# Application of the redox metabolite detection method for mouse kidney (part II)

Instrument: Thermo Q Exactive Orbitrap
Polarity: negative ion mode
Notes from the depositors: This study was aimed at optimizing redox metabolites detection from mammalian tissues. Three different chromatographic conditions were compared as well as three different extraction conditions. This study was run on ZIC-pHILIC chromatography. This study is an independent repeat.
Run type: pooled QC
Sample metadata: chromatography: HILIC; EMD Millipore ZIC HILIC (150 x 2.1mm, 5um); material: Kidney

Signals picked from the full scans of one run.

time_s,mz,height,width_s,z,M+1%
376,305.045,1.1e5,21,1,6
376,148.986,5.0e4,10,-,-
377,151.040,2.2e5,39,-,-
377,359.002,7.9e4,16,-,-
377,249.055,7.1e4,16,-,-
377,172.142,5.2e4,27,-,-
377,132.929,5.1e4,27,-,-
379,172.025,3.7e5,22,-,-
379,189.040,1.9e5,19,-,-
379,155.108,8.3e4,114,-,-
379,255.032,6.4e4,7,3,30
379,353.036,4.7e4,12,-,-
380,200.020,5.1e4,18,-,-
380,256.020,4.6e4,17,-,-
381,337.044,4.2e5,18,-,-
382,220.936,7.6e4,18,-,-
382,185.118,6.5e4,48,-,-
382,384.050,5.8e4,30,-,-
382,184.961,4.7e4,21,-,-
383,338.048,6.2e4,9,-,-
383,94.977,5.9e4,12,-,-
385,122.033,5.0e4,27,-,-
386,377.049,2.7e5,18,1,15
388,199.098,9.5e4,39,-,-
388,94.978,6.0e4,13,-,-
388,107.050,5.4e4,12,-,-
391,107.934,1.0e5,93,-,-
391,221.067,5.6e4,10,-,-
392,119.035,5.8e5,6,-,-
392,90.971,5.7e5,10,-,-
392,145.014,5.7e5,31,-,-
392,116.959,5.4e5,6,-,-
392,265.148,5.1e5,3,1,11
392,228.932,5.0e5,3,-,-
392,364.991,4.8e5,4,-,-
392,95.980,4.7e5,22,-,-
392,217.016,4.6e5,6,-,-
392,207.004,4.3e5,7,-,-
392,166.957,4.3e5,6,-,-
392,111.020,4.1e5,6,-,-
